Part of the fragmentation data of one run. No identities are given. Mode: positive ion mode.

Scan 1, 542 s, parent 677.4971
- 365.137 (999)
- 337.106 (562)
- 366.142 (155)
- 338.106 (96)
- 117.092 (87)
- 108.089 (68)
- 175.132 (63)
- 99.083 (40)
- 162.909 (40)

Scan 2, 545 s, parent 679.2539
- 365.137 (999)
- 337.105 (473)
- 366.141 (258)
- 338.110 (128)
- 645.628 (116)
- 381.384 (100)
- 117.091 (59)
- 108.081 (33)
- 677.402 (32)

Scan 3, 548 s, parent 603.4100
- 603.409 (999)
- 157.126 (20)
- 582.395 (16)

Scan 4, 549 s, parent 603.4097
- 603.409 (999)
- 582.389 (13)
- 157.122 (11)
- 99.081 (6)

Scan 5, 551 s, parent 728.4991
- 728.497 (999)
- 563.376 (17)
- 725.497 (16)
- 175.125 (15)
- 447.295 (15)

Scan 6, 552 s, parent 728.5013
- 728.498 (999)
- 725.820 (20)
- 117.090 (19)

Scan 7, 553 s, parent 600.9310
- 157.124 (999)
- 337.106 (740)

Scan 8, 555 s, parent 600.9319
- 149.057 (999)
- 157.120 (682)

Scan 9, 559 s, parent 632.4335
- 632.430 (999)
- 115.964 (19)
- 429.284 (16)
- 337.103 (15)

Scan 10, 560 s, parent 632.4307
- 632.430 (999)
- 157.124 (9)
- 611.400 (8)
- 429.291 (7)
- 115.078 (7)
- 611.909 (6)
- 117.093 (6)
- 612.399 (6)

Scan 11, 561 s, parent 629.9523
- 157.123 (999)
- 429.283 (512)
- 611.922 (475)
- 611.412 (431)
- 612.418 (346)
- 99.080 (342)

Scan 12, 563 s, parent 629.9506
- 157.124 (999)
- 215.164 (696)
- 611.413 (553)
- 612.408 (524)
- 611.905 (495)

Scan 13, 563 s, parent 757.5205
- 757.517 (999)
- 337.106 (28)
- 140.066 (22)
- 175.132 (16)

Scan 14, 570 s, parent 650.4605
- 337.106 (999)
- 157.124 (258)
- 338.109 (164)
- 371.246 (122)
- 215.165 (94)
- 429.285 (61)
- 353.233 (55)
- 115.074 (46)
- 99.081 (41)
- 117.091 (39)
- 411.274 (36)
- 469.327 (34)
- 175.139 (34)

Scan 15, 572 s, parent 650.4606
- 337.105 (999)
- 157.123 (653)
- 338.109 (224)
- 429.285 (159)
- 371.243 (156)
- 99.082 (145)
- 115.076 (144)
- 295.189 (133)
- 469.313 (113)
- 158.125 (110)
- 215.165 (91)
- 353.234 (88)
- 117.093 (70)
- 411.276 (66)
- 177.121 (64)
- 101.095 (61)
- 643.441 (59)
- 313.202 (53)
- 487.326 (51)
- 175.134 (42)
- 430.289 (42)
- 603.416 (39)

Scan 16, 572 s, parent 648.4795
- 157.123 (999)
- 337.104 (951)
- 295.194 (179)
- 99.081 (176)
- 215.165 (167)
- 527.357 (158)
- 371.242 (154)
- 338.109 (143)
- 429.285 (137)
- 115.074 (132)
- 353.230 (115)
- 117.093 (114)
- 273.208 (104)
- 487.324 (100)
- 411.277 (86)
- 469.312 (77)
- 545.364 (74)
- 643.436 (68)
- 585.402 (62)
- 233.177 (58)
- 430.277 (58)
- 603.407 (54)

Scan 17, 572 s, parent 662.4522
- 662.455 (999)
- 640.426 (28)
- 640.933 (27)
- 157.126 (26)

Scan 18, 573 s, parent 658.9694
- 157.122 (999)
- 640.427 (528)
- 99.080 (255)

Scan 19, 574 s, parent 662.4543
- 662.455 (999)
- 660.441 (47)
- 660.953 (27)
- 640.424 (26)
- 157.125 (21)

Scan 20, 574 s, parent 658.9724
- 157.124 (999)
- 590.636 (462)
- 337.107 (386)
- 372.778 (374)
- 640.935 (353)
- 640.430 (336)

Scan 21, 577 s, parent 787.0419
- 787.042 (999)
- 785.531 (121)
- 313.209 (30)
- 184.069 (30)

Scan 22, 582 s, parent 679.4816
- 365.138 (999)
- 157.122 (531)
- 337.105 (383)
- 371.242 (200)
- 366.143 (200)
- 215.165 (151)
- 429.282 (147)
- 677.412 (139)
- 99.081 (121)
- 338.110 (105)
- 295.185 (104)
- 430.292 (99)
- 353.230 (95)
- 527.355 (91)
- 158.126 (90)
- 487.317 (88)
- 411.283 (87)
- 177.118 (85)
- 115.077 (82)
- 99.063 (75)
- 117.091 (75)
- 81.035 (74)

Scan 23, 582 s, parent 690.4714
- 690.473 (999)
- 157.124 (18)
- 117.093 (16)

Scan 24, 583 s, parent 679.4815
- 157.123 (999)
- 365.138 (619)
- 337.106 (312)
- 99.080 (215)
- 215.166 (214)
- 429.284 (211)
- 371.241 (138)
- 677.407 (130)
- 115.076 (130)
- 366.142 (116)
- 353.230 (102)
- 411.272 (86)
- 469.313 (86)
- 273.208 (77)
- 487.326 (72)
- 295.187 (70)
- 527.360 (67)
- 430.292 (64)
- 338.109 (62)
- 255.159 (60)
- 585.402 (57)
- 81.034 (53)

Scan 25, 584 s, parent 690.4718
- 690.472 (999)
- 157.121 (14)
- 117.094 (9)

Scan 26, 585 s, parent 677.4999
- 157.122 (999)
- 365.136 (717)
- 99.081 (423)
- 337.106 (343)
- 215.164 (287)
- 429.285 (248)
- 371.241 (241)
- 353.231 (176)
- 115.074 (172)
- 366.142 (130)
- 585.399 (105)
- 158.127 (101)
- 175.139 (101)
- 117.092 (95)
- 295.186 (94)
- 206.138 (92)
- 372.247 (88)
- 487.324 (88)
- 527.363 (86)
- 411.276 (86)
- 601.400 (80)
- 101.095 (77)

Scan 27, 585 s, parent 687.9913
- 337.107 (999)
- 157.126 (727)
- 115.076 (408)

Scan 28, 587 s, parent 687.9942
- 157.122 (999)
- 177.124 (473)
- 337.105 (468)
- 669.441 (468)

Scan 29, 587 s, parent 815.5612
- 815.559 (999)
- 337.109 (35)

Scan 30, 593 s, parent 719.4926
- 719.492 (999)

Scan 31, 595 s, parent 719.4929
- 719.491 (999)
- 337.110 (14)

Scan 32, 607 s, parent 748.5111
- 748.514 (999)
- 190.903 (39)
- 177.119 (30)
- 206.139 (25)

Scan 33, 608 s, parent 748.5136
- 748.513 (999)
- 157.123 (48)

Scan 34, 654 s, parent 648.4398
- 648.440 (999)
- 337.105 (565)
- 338.114 (107)
- 291.156 (42)
- 175.130 (38)

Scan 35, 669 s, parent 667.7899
- 667.452 (999)
- 667.789 (980)
- 668.122 (788)
- 666.775 (203)
- 667.109 (101)
- 667.333 (54)

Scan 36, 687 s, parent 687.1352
- 687.135 (999)
- 389.245 (38)
- 409.271 (36)
- 337.108 (36)

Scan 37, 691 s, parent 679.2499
- 365.135 (999)
- 337.105 (483)
- 366.142 (203)
- 677.412 (188)
- 338.110 (83)
- 288.882 (66)
- 186.124 (51)
- 467.315 (48)
- 339.110 (47)
- 175.138 (44)
- 409.264 (44)

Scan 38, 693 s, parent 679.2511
- 365.136 (999)
- 337.103 (531)
- 366.137 (176)
- 338.110 (140)
- 677.419 (99)
- 554.380 (52)
- 117.093 (46)

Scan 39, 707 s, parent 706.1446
- 706.148 (999)
- 365.136 (409)
- 366.144 (100)
- 438.782 (63)
- 389.245 (62)
- 409.263 (60)
- 331.200 (52)
- 679.463 (52)
- 366.117 (47)

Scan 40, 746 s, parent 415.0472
- 149.060 (999)
- 283.027 (322)
- 105.034 (317)
- 239.000 (175)
- 150.982 (116)
- 212.984 (114)
- 168.993 (76)
- 150.063 (73)
- 195.009 (67)
- 265.014 (65)
- 284.034 (64)
- 213.988 (35)
- 194.978 (32)
- 230.996 (32)

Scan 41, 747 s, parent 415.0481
- 149.060 (999)
- 105.034 (273)
- 283.026 (217)
- 238.999 (193)
- 212.984 (183)
- 195.010 (126)
- 150.985 (119)
- 150.063 (106)
- 230.995 (68)
- 265.016 (56)
- 168.993 (44)
- 220.990 (37)
- 194.976 (32)

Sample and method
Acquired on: maXis
Run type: blank
Method: C18 RP-UPLC maXis Impact positive mode
